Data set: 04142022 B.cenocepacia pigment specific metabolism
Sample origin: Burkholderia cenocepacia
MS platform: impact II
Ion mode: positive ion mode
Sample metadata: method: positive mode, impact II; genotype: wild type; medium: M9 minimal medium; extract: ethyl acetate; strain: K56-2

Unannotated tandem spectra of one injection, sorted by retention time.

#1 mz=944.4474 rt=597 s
pk 280.977 12.3
pk 354.055 31.3
pk 355.052 14.2
pk 356.054 27.2
pk 369.051 11.7
pk 670.253 100.0
pk 671.256 33.5
pk 672.251 93.2
pk 673.254 29.2
pk 674.250 19.0

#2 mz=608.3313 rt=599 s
pk 149.997 50.5
pk 159.993 40.2
pk 206.060 57.9
pk 218.060 45.6
pk 220.075 35.0
pk 274.123 100.0
pk 292.133 54.3
pk 305.129 80.5
pk 548.336 88.5
pk 578.333 41.4

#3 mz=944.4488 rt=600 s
pk 280.977 12.5
pk 354.054 31.5
pk 355.052 14.9
pk 356.053 28.1
pk 369.049 12.0
pk 670.252 100.0
pk 671.255 30.7
pk 672.251 90.5
pk 673.254 28.1
pk 674.250 18.6

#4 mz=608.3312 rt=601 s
pk 149.997 49.7
pk 159.993 39.3
pk 206.060 55.5
pk 218.060 44.3
pk 263.082 34.3
pk 274.123 100.0
pk 292.133 51.6
pk 305.129 77.3
pk 548.335 86.6
pk 578.333 38.3

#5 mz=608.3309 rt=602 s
pk 149.997 46.6
pk 159.993 39.6
pk 206.060 55.6
pk 218.060 45.6
pk 263.082 33.9
pk 274.123 100.0
pk 292.133 51.7
pk 305.129 78.3
pk 548.336 87.9
pk 578.333 38.9

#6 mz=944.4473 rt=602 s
pk 280.977 12.0
pk 282.976 10.9
pk 354.055 30.1
pk 355.052 13.5
pk 356.053 27.9
pk 670.253 100.0
pk 671.255 31.0
pk 672.251 93.8
pk 673.254 27.1
pk 674.251 19.0

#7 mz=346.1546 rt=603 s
pk 149.997 100.0
pk 151.996 26.7
pk 159.993 54.2
pk 161.992 19.4
pk 173.014 23.0
pk 206.060 36.0
pk 218.060 18.3
pk 224.071 15.1
pk 236.071 18.5
pk 260.107 15.0

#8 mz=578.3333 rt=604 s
pk 149.997 100.0
pk 159.993 54.2
pk 206.060 67.3
pk 218.060 47.4
pk 274.123 96.4
pk 292.133 72.9
pk 305.128 74.3
pk 306.136 61.4
pk 323.139 44.4
pk 461.267 42.0

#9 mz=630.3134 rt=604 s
pk 129.932 41.4
pk 171.980 27.5
pk 178.120 28.0
pk 228.042 23.3
pk 242.058 17.2
pk 258.053 18.3
pk 327.111 20.1
pk 328.118 31.7
pk 345.121 14.9
pk 630.313 100.0

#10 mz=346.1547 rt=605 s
pk 149.997 100.0
pk 151.995 26.0
pk 159.993 55.9
pk 161.993 21.0
pk 173.013 24.3
pk 206.060 35.9
pk 218.060 18.6
pk 224.070 14.4
pk 236.071 16.7
pk 260.107 14.2

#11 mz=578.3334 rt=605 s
pk 149.997 98.5
pk 159.993 51.4
pk 206.060 87.1
pk 218.060 52.5
pk 274.123 100.0
pk 292.133 71.9
pk 305.128 70.2
pk 306.135 66.8
pk 323.139 43.3
pk 461.266 44.7

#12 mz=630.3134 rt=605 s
pk 129.932 44.5
pk 171.979 28.2
pk 178.120 27.8
pk 228.042 23.4
pk 242.057 20.3
pk 258.052 17.8
pk 327.111 21.7
pk 328.118 31.8
pk 345.121 15.6
pk 630.312 100.0

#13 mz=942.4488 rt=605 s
pk 280.977 12.2
pk 337.040 11.7
pk 354.054 31.8
pk 355.052 13.1
pk 356.053 20.8
pk 367.050 10.3
pk 372.066 9.9
pk 670.252 100.0
pk 671.255 31.7
pk 672.251 74.7

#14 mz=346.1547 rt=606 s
pk 149.997 100.0
pk 151.995 26.3
pk 159.993 50.0
pk 161.993 17.9
pk 173.013 27.1
pk 206.060 37.1
pk 218.060 19.3
pk 224.071 16.9
pk 236.071 20.1
pk 278.118 13.7

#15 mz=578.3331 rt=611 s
pk 149.997 94.9
pk 159.993 49.0
pk 206.060 82.8
pk 218.060 51.5
pk 224.071 39.3
pk 274.123 100.0
pk 292.133 73.8
pk 305.128 79.1
pk 306.135 63.3
pk 461.267 50.7

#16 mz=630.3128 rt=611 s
pk 129.932 44.7
pk 171.979 28.0
pk 178.120 29.0
pk 228.042 23.6
pk 242.058 21.5
pk 258.053 19.9
pk 327.110 21.9
pk 328.118 37.0
pk 345.121 15.9
pk 630.312 100.0

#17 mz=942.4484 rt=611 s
pk 280.977 12.9
pk 297.991 10.2
pk 337.040 11.2
pk 354.054 29.0
pk 355.053 12.7
pk 356.053 20.7
pk 367.050 11.0
pk 670.252 100.0
pk 671.255 28.9
pk 672.251 74.8

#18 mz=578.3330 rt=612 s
pk 149.997 100.0
pk 159.993 53.5
pk 206.060 80.1
pk 218.060 56.8
pk 274.122 96.0
pk 292.133 81.5
pk 305.128 78.8
pk 306.135 69.9
pk 461.266 49.1
pk 548.335 42.4

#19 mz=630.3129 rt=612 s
pk 102.921 16.5
pk 129.932 45.0
pk 171.979 26.4
pk 178.120 25.0
pk 228.042 23.6
pk 242.057 21.4
pk 258.053 17.6
pk 327.111 21.4
pk 328.118 33.9
pk 630.312 100.0

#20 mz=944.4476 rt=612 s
pk 280.977 11.6
pk 337.039 11.7
pk 354.054 31.6
pk 355.051 13.6
pk 356.053 27.6
pk 670.252 100.0
pk 671.256 30.7
pk 672.251 92.4
pk 673.254 26.4
pk 674.250 19.0

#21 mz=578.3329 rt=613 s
pk 149.997 100.0
pk 159.993 62.4
pk 206.060 83.8
pk 218.060 56.2
pk 236.070 40.6
pk 274.123 96.3
pk 292.133 76.7
pk 305.128 63.6
pk 306.136 51.6
pk 323.140 39.1

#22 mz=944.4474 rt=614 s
pk 282.975 12.1
pk 337.040 12.1
pk 354.054 34.4
pk 355.052 15.4
pk 356.053 30.2
pk 670.252 100.0
pk 671.255 29.8
pk 672.251 91.5
pk 673.253 26.2
pk 674.250 18.2

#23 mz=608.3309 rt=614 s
pk 149.997 45.1
pk 159.993 37.6
pk 206.060 52.9
pk 218.060 45.3
pk 274.123 100.0
pk 292.133 49.5
pk 305.129 77.1
pk 461.267 35.3
pk 548.335 97.8
pk 578.333 43.1

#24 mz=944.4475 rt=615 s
pk 280.977 12.4
pk 354.054 30.0
pk 355.052 13.5
pk 356.053 26.6
pk 369.050 11.9
pk 670.252 100.0
pk 671.255 31.1
pk 672.251 94.2
pk 673.254 28.0
pk 674.251 19.1

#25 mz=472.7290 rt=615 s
pk 127.112 14.8
pk 149.998 14.9
pk 156.138 14.4
pk 183.149 11.9
pk 199.144 100.0
pk 243.207 13.4
pk 260.106 23.4
pk 278.118 28.8
pk 280.116 11.5
pk 305.129 13.4

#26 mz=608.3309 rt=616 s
pk 149.998 46.1
pk 159.993 39.2
pk 206.060 54.8
pk 218.060 44.3
pk 274.123 100.0
pk 292.133 50.1
pk 305.129 76.2
pk 461.267 35.2
pk 548.336 96.1
pk 578.333 43.4

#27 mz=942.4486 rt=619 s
pk 280.977 12.7
pk 337.040 11.7
pk 354.055 32.2
pk 355.053 13.2
pk 356.053 21.2
pk 367.050 11.0
pk 385.061 11.0
pk 670.252 100.0
pk 671.255 29.8
pk 672.251 74.8

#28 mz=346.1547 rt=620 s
pk 149.997 100.0
pk 151.996 26.8
pk 159.993 56.1
pk 161.992 20.3
pk 173.013 25.1
pk 206.060 32.9
pk 218.060 20.4
pk 224.071 15.2
pk 236.071 17.5
pk 260.107 15.5

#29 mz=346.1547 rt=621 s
pk 149.997 100.0
pk 151.996 26.4
pk 159.993 51.8
pk 161.993 20.2
pk 173.013 27.7
pk 206.060 37.7
pk 218.060 20.8
pk 224.071 15.4
pk 236.071 20.8
pk 260.107 14.6

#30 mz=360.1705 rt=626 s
pk 149.997 100.0
pk 151.995 24.0
pk 159.993 44.5
pk 164.013 79.0
pk 173.013 28.0
pk 174.009 27.3
pk 187.029 23.2
pk 206.060 26.2
pk 220.075 38.6
pk 232.076 28.0

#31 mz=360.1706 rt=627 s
pk 149.997 100.0
pk 151.996 24.1
pk 159.993 40.6
pk 161.993 16.3
pk 164.013 46.9
pk 173.014 25.1
pk 174.009 19.2
pk 220.076 31.8
pk 232.076 22.8
pk 274.123 18.6

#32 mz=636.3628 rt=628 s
pk 149.998 44.8
pk 220.076 40.9
pk 232.076 37.0
pk 234.091 27.3
pk 288.138 100.0
pk 290.137 30.8
pk 306.149 45.8
pk 319.145 74.7
pk 576.366 70.2
pk 606.364 42.2

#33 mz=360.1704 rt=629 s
pk 149.997 100.0
pk 151.996 22.0
pk 159.993 42.6
pk 164.012 28.8
pk 173.014 29.4
pk 220.075 39.8
pk 232.076 33.6
pk 250.086 19.5
pk 289.133 19.0
pk 301.134 18.4

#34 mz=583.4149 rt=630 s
pk 95.034 27.0
pk 108.042 15.5
pk 179.128 29.8
pk 193.144 17.7
pk 211.118 16.4
pk 223.142 43.6
pk 237.158 30.8
pk 296.194 96.2
pk 297.198 15.8
pk 310.210 100.0

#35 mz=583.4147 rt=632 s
pk 95.034 28.9
pk 108.041 22.0
pk 179.128 32.9
pk 193.144 20.8
pk 211.118 23.0
pk 223.142 52.0
pk 237.158 32.3
pk 296.195 100.0
pk 310.210 99.7
pk 311.212 16.4

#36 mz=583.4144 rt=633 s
pk 95.034 26.8
pk 108.042 17.8
pk 179.128 28.6
pk 193.144 17.5
pk 211.119 21.6
pk 223.141 37.8
pk 237.158 28.8
pk 296.195 100.0
pk 297.197 14.8
pk 310.211 94.4

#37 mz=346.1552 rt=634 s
pk 91.956 12.1
pk 149.997 100.0
pk 151.996 24.6
pk 159.993 45.2
pk 173.014 19.1
pk 206.061 24.8
pk 218.061 12.8
pk 224.071 14.4
pk 236.072 13.7
pk 278.117 12.7

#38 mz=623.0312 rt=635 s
pk 331.956 25.0
pk 393.972 32.6
pk 413.978 20.1
pk 415.973 18.1
pk 455.990 22.6
pk 475.994 24.7
pk 477.990 39.8
pk 540.006 65.5
pk 558.017 25.1
pk 623.031 100.0

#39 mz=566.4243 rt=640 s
pk 95.034 13.4
pk 108.042 8.7
pk 179.128 22.3
pk 211.118 13.6
pk 223.141 35.7
pk 266.196 10.3
pk 293.220 77.9
pk 294.224 22.3
pk 296.194 100.0
pk 297.197 13.7

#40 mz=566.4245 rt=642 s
pk 95.034 13.6
pk 108.042 11.9
pk 179.128 20.7
pk 211.119 16.8
pk 223.142 39.6
pk 266.197 11.5
pk 293.220 72.1
pk 294.223 22.7
pk 296.195 100.0
pk 297.196 12.0

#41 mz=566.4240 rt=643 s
pk 95.034 12.3
pk 122.057 8.0
pk 179.128 21.7
pk 211.118 15.6
pk 223.142 35.1
pk 266.196 7.0
pk 293.220 95.1
pk 294.224 39.8
pk 296.194 100.0
pk 297.198 13.1

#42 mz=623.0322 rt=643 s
pk 331.953 28.2
pk 393.971 40.9
pk 413.977 27.6
pk 415.972 19.1
pk 455.987 28.1
pk 475.994 26.6
pk 477.989 38.3
pk 540.007 64.5
pk 558.017 28.7
pk 623.030 100.0

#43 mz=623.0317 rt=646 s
pk 331.956 25.4
pk 393.972 40.5
pk 413.977 22.1
pk 415.973 19.9
pk 455.988 27.4
pk 475.994 26.3
pk 477.991 40.2
pk 540.008 75.0
pk 558.017 29.3
pk 623.031 100.0

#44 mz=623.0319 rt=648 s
pk 322.211 17.2
pk 331.955 23.4
pk 393.971 41.3
pk 413.978 16.5
pk 455.988 22.3
pk 475.994 31.0
pk 477.989 37.7
pk 540.007 74.4
pk 558.019 24.4
pk 623.032 100.0

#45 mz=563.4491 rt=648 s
pk 223.143 5.1
pk 258.234 8.0
pk 293.220 100.0
pk 294.224 14.5
pk 296.194 12.0

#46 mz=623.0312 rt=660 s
pk 281.100 29.1
pk 331.954 32.8
pk 393.971 40.5
pk 413.977 27.3
pk 455.988 29.5
pk 475.995 31.1
pk 477.990 35.3
pk 540.006 75.8
pk 558.017 31.6
pk 623.031 100.0

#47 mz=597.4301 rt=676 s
pk 95.034 27.4
pk 108.042 15.6
pk 179.129 26.0
pk 207.160 24.2
pk 211.119 14.1
pk 223.142 35.8
pk 251.173 33.7
pk 296.195 100.0
pk 324.226 99.2
pk 325.229 18.5

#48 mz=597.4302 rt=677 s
pk 95.034 26.9
pk 179.128 30.4
pk 207.159 25.1
pk 211.118 15.7
pk 223.142 38.6
pk 239.150 16.9
pk 251.173 47.6
pk 296.194 99.2
pk 324.226 100.0
pk 325.230 16.9

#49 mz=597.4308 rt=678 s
pk 95.034 24.3
pk 179.128 20.3
pk 207.160 22.4
pk 211.118 14.5
pk 223.142 31.4
pk 239.150 13.7
pk 251.173 36.5
pk 296.194 100.0
pk 324.226 94.7
pk 325.229 16.3

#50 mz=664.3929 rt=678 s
pk 149.997 42.5
pk 234.091 58.7
pk 246.092 56.1
pk 248.107 48.3
pk 302.154 100.0
pk 304.154 30.5
pk 333.160 88.7
pk 335.159 32.1
pk 604.397 72.2
pk 634.396 46.6

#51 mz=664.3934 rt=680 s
pk 149.997 37.9
pk 234.092 44.7
pk 246.092 48.3
pk 248.107 44.1
pk 302.154 100.0
pk 304.153 30.6
pk 333.160 75.4
pk 335.159 31.2
pk 604.397 59.2
pk 634.396 37.5

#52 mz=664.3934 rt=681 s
pk 149.997 39.6
pk 234.092 47.5
pk 246.092 44.5
pk 248.106 40.3
pk 291.113 29.8
pk 302.154 100.0
pk 304.153 33.9
pk 333.159 75.5
pk 604.397 56.2
pk 634.396 39.1

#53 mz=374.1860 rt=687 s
pk 149.997 100.0
pk 151.995 20.8
pk 159.993 50.0
pk 161.994 15.2
pk 173.013 22.5
pk 234.091 42.7
pk 236.090 11.3
pk 246.092 32.1
pk 288.138 17.3
pk 315.149 11.5

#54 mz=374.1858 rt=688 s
pk 149.997 100.0
pk 151.995 19.2
pk 159.993 41.4
pk 161.992 14.4
pk 173.013 30.5
pk 234.091 46.9
pk 236.089 10.5
pk 246.092 36.3
pk 264.101 11.3
pk 288.138 21.2

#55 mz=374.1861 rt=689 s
pk 91.955 11.4
pk 149.997 100.0
pk 151.996 22.3
pk 159.993 41.2
pk 161.994 18.4
pk 173.014 25.7
pk 234.091 41.1
pk 236.089 12.8
pk 246.091 34.6
pk 288.138 18.2

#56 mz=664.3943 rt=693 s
pk 149.997 37.1
pk 234.091 47.7
pk 246.092 47.2
pk 248.107 41.5
pk 291.113 27.6
pk 302.154 100.0
pk 304.153 35.2
pk 333.160 75.4
pk 604.397 59.4
pk 634.395 38.5

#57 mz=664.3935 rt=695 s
pk 149.997 32.1
pk 234.092 46.9
pk 246.092 50.3
pk 248.107 37.7
pk 291.113 28.3
pk 302.154 100.0
pk 304.153 33.2
pk 333.160 75.1
pk 604.398 57.7
pk 634.396 40.5

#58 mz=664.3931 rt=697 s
pk 149.997 34.8
pk 234.091 42.5
pk 246.092 45.0
pk 248.106 39.2
pk 291.113 26.8
pk 302.154 100.0
pk 304.153 32.7
pk 333.160 73.2
pk 604.397 56.2
pk 634.396 40.5

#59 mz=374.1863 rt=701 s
pk 149.997 100.0
pk 151.996 21.0
pk 159.993 41.7
pk 161.994 16.7
pk 173.014 24.9
pk 234.092 42.9
pk 236.089 11.5
pk 246.091 40.3
pk 264.103 12.5
pk 288.138 16.8

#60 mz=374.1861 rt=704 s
pk 149.997 100.0
pk 151.995 24.9
pk 159.993 49.5
pk 161.993 16.7
pk 173.014 23.8
pk 234.091 42.1
pk 246.092 38.3
pk 264.103 12.0
pk 288.138 18.5
pk 315.149 9.2

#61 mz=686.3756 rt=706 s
pk 129.932 36.9
pk 131.930 16.0
pk 171.980 23.8
pk 206.152 32.3
pk 256.073 22.8
pk 270.089 24.5
pk 286.083 17.2
pk 355.142 22.3
pk 356.149 33.1
pk 686.374 100.0

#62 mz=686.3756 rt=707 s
pk 129.932 39.3
pk 131.930 13.2
pk 171.980 25.6
pk 206.152 32.3
pk 256.073 27.2
pk 270.089 18.5
pk 286.085 14.4
pk 355.142 17.8
pk 356.149 33.5
pk 686.374 100.0

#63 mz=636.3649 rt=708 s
pk 149.997 67.8
pk 159.993 40.0
pk 234.091 49.7
pk 246.092 49.8
pk 248.105 40.7
pk 302.154 100.0
pk 304.152 46.3
pk 333.159 70.4
pk 335.159 41.1
pk 576.366 57.3

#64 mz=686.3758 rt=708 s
pk 102.922 14.3
pk 129.932 36.4
pk 171.979 25.6
pk 206.152 31.9
pk 256.074 25.7
pk 270.089 19.0
pk 286.084 17.5
pk 355.143 23.7
pk 356.150 32.6
pk 686.376 100.0

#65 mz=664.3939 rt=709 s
pk 149.997 32.8
pk 234.091 49.0
pk 246.091 48.8
pk 248.106 42.9
pk 291.113 29.1
pk 302.154 100.0
pk 304.152 34.8
pk 333.160 80.6
pk 604.398 47.4
pk 634.395 31.4

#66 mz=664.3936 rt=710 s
pk 149.997 30.1
pk 234.091 47.1
pk 246.091 48.7
pk 248.106 38.8
pk 291.113 29.6
pk 302.154 100.0
pk 304.152 33.4
pk 333.160 76.3
pk 604.397 46.1
pk 634.395 29.3

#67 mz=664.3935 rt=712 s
pk 149.997 31.3
pk 234.091 45.0
pk 246.091 45.1
pk 248.106 37.1
pk 302.154 100.0
pk 304.153 34.3
pk 333.160 80.5
pk 335.158 26.4
pk 604.397 57.7
pk 634.395 38.2

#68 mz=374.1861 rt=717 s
pk 91.955 11.9
pk 149.997 100.0
pk 151.996 24.7
pk 159.993 52.7
pk 161.993 18.9
pk 173.013 22.7
pk 234.091 40.0
pk 246.091 33.8
pk 264.102 10.8
pk 288.139 20.2

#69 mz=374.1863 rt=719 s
pk 149.997 100.0
pk 151.996 21.4
pk 159.993 41.7
pk 161.993 16.0
pk 173.013 22.1
pk 234.091 46.0
pk 246.091 38.3
pk 264.102 12.6
pk 288.138 20.5
pk 315.150 10.5

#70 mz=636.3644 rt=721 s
pk 149.998 67.3
pk 218.060 37.7
pk 234.092 62.0
pk 246.091 59.4
pk 248.106 39.3
pk 302.154 100.0
pk 304.153 45.3
pk 333.159 74.9
pk 335.159 48.4
pk 576.367 47.9

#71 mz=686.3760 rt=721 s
pk 102.921 13.5
pk 129.932 39.8
pk 171.979 26.1
pk 206.152 30.9
pk 256.073 28.2
pk 270.088 22.4
pk 286.083 18.5
pk 355.142 21.8
pk 356.149 33.9
pk 686.375 100.0

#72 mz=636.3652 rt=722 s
pk 149.998 63.6
pk 234.091 60.0
pk 246.092 58.0
pk 248.106 38.0
pk 274.123 37.7
pk 302.154 100.0
pk 304.153 44.6
pk 333.160 82.7
pk 335.159 48.2
pk 576.366 50.1

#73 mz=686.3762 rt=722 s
pk 129.932 38.7
pk 171.980 26.1
pk 206.152 31.7
pk 256.074 25.7
pk 270.090 19.5
pk 286.084 17.1
pk 355.143 22.7
pk 356.150 35.3
pk 357.145 15.1
pk 686.375 100.0

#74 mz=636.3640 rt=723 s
pk 149.997 61.0
pk 218.061 40.9
pk 234.091 52.9
pk 246.092 55.0
pk 248.105 38.4
pk 302.154 100.0
pk 304.153 50.5
pk 333.160 77.9
pk 335.159 45.2
pk 576.365 50.9

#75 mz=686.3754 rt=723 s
pk 129.933 33.8
pk 131.931 11.9
pk 171.979 23.4
pk 206.152 26.8
pk 256.074 20.2
pk 270.089 18.7
pk 286.085 16.2
pk 355.142 18.2
pk 356.149 26.2
pk 686.374 100.0

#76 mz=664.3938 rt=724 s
pk 149.997 29.3
pk 234.092 43.3
pk 246.092 49.9
pk 248.106 39.7
pk 291.113 30.1
pk 302.154 100.0
pk 304.153 33.8
pk 333.160 77.1
pk 604.398 47.8
pk 634.396 30.2

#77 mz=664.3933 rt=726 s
pk 149.997 29.7
pk 234.091 45.8
pk 246.091 46.2
pk 248.106 39.8
pk 291.113 28.9
pk 302.154 100.0
pk 304.153 33.4
pk 333.160 77.0
pk 604.398 47.7
pk 634.396 31.2

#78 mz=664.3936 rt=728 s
pk 149.997 29.6
pk 234.091 43.6
pk 246.091 45.0
pk 248.106 36.5
pk 291.113 28.0
pk 302.154 100.0
pk 304.152 35.2
pk 333.160 76.5
pk 604.398 61.5
pk 634.396 39.2

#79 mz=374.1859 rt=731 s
pk 91.955 10.7
pk 149.997 100.0
pk 151.996 23.1
pk 159.993 53.2
pk 161.993 18.8
pk 173.013 21.0
pk 234.091 41.0
pk 236.090 10.1
pk 246.091 35.8
pk 288.139 20.9

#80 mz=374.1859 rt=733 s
pk 91.955 10.8
pk 149.997 100.0
pk 151.995 20.9
pk 159.993 52.8
pk 161.992 17.2
pk 173.014 22.6
pk 234.091 41.0
pk 236.089 10.3
pk 246.091 34.7
pk 288.139 21.0

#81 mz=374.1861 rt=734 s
pk 91.955 10.8
pk 149.997 100.0
pk 151.996 21.1
pk 159.993 50.0
pk 161.993 18.0
pk 173.013 22.0
pk 234.092 39.7
pk 236.089 11.1
pk 246.092 32.4
pk 288.139 20.7

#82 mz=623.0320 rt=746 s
pk 251.173 27.3
pk 324.226 71.1
pk 331.954 27.2
pk 393.971 36.1
pk 413.978 28.3
pk 475.994 27.2
pk 477.989 39.3
pk 540.006 71.1
pk 558.018 24.8
pk 623.031 100.0

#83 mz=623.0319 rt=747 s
pk 324.226 33.9
pk 331.954 21.5
pk 393.971 36.1
pk 413.978 22.1
pk 455.989 26.8
pk 475.994 28.6
pk 477.989 44.3
pk 540.007 70.0
pk 558.017 31.0
pk 623.032 100.0

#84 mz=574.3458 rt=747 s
pk 149.024 20.6
pk 157.146 11.1
pk 179.128 9.5
pk 185.178 9.1
pk 223.142 19.2
pk 244.215 30.1
pk 272.247 28.1
pk 296.195 46.2
pk 301.141 100.0
pk 302.145 14.8

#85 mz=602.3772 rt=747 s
pk 95.034 8.5
pk 185.178 8.4
pk 207.159 10.1
pk 239.149 6.7
pk 251.174 17.3
pk 272.246 24.4
pk 301.141 100.0
pk 302.145 16.2
pk 324.226 44.0
pk 325.230 9.2

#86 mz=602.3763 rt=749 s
pk 95.034 7.7
pk 185.177 7.6
pk 207.161 9.8
pk 239.150 6.3
pk 251.173 15.7
pk 272.246 20.8
pk 301.141 100.0
pk 302.145 14.2
pk 324.226 47.2
pk 325.228 8.7

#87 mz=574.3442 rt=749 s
pk 149.023 100.0
pk 205.086 35.0
pk 244.215 7.5
pk 272.246 8.0
pk 279.160 38.7
pk 296.194 20.3
pk 301.141 52.7
pk 302.145 7.5
pk 437.209 20.3
pk 437.710 8.6

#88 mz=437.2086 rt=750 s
pk 149.023 17.1
pk 195.013 23.3
pk 204.019 16.1
pk 261.043 20.0
pk 279.055 30.3
pk 279.107 20.9
pk 297.065 35.8
pk 298.134 22.5
pk 307.139 72.7
pk 437.209 100.0

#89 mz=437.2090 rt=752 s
pk 149.023 16.9
pk 195.013 23.1
pk 222.992 15.5
pk 261.044 21.2
pk 279.054 23.2
pk 279.107 16.8
pk 297.065 28.0
pk 298.132 18.4
pk 307.138 62.5
pk 437.208 100.0

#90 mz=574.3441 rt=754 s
pk 149.023 100.0
pk 150.027 11.3
pk 205.086 37.0
pk 244.215 12.6
pk 272.246 11.3
pk 279.159 40.6
pk 296.194 28.9
pk 301.141 77.3
pk 302.145 13.1
pk 437.208 18.1

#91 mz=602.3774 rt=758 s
pk 95.034 8.1
pk 185.178 8.0
pk 207.159 10.2
pk 239.149 8.1
pk 251.173 19.3
pk 272.246 21.6
pk 301.141 100.0
pk 302.145 19.6
pk 324.226 48.2
pk 325.228 5.4

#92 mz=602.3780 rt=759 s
pk 95.034 8.8
pk 185.177 6.3
pk 207.159 7.9
pk 239.149 5.4
pk 251.173 16.7
pk 272.246 19.7
pk 301.141 100.0
pk 302.146 13.0
pk 324.226 42.3
pk 325.229 7.7

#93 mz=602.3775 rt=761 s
pk 185.178 7.4
pk 207.160 7.6
pk 239.150 5.9
pk 251.174 16.7
pk 255.243 5.6
pk 272.246 24.7
pk 301.142 100.0
pk 302.146 17.4
pk 324.227 43.0
pk 325.230 8.4

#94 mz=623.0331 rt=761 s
pk 324.225 25.5
pk 331.954 27.4
pk 393.971 34.3
pk 413.978 24.2
pk 455.988 29.5
pk 475.994 31.2
pk 477.990 40.1
pk 540.007 71.1
pk 558.018 27.7
pk 623.031 100.0

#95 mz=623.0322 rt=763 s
pk 324.227 29.5
pk 393.971 41.7
pk 413.978 23.4
pk 415.973 22.0
pk 455.987 26.2
pk 475.993 25.0
pk 477.989 34.9
pk 540.007 77.8
pk 558.015 25.0
pk 623.032 100.0

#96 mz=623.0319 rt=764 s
pk 324.226 33.2
pk 331.954 27.2
pk 393.972 37.6
pk 413.977 23.2
pk 455.988 34.5
pk 475.993 28.6
pk 477.990 43.1
pk 540.008 72.4
pk 558.017 31.5
pk 623.032 100.0

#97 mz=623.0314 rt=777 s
pk 324.226 36.9
pk 331.955 23.0
pk 393.971 40.6
pk 413.977 20.2
pk 455.988 28.6
pk 475.994 30.6
pk 477.990 39.1
pk 540.007 65.9
pk 558.017 22.3
pk 623.031 100.0

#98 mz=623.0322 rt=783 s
pk 321.240 25.3
pk 322.227 25.2
pk 324.226 55.7
pk 325.235 96.6
pk 393.972 43.0
pk 475.995 31.2
pk 477.990 43.2
pk 540.007 81.6
pk 558.018 26.4
pk 623.033 100.0

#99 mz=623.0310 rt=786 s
pk 321.240 32.2
pk 324.226 57.7
pk 393.971 42.8
pk 413.977 23.4
pk 455.988 28.7
pk 475.992 28.1
pk 477.989 40.8
pk 540.006 78.0
pk 558.018 27.2
pk 623.030 100.0

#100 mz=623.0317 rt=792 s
pk 321.241 24.4
pk 324.225 44.3
pk 331.955 25.0
pk 393.971 42.1
pk 413.976 31.8
pk 475.994 28.6
pk 477.990 39.3
pk 540.006 77.0
pk 558.017 24.3
pk 623.032 100.0
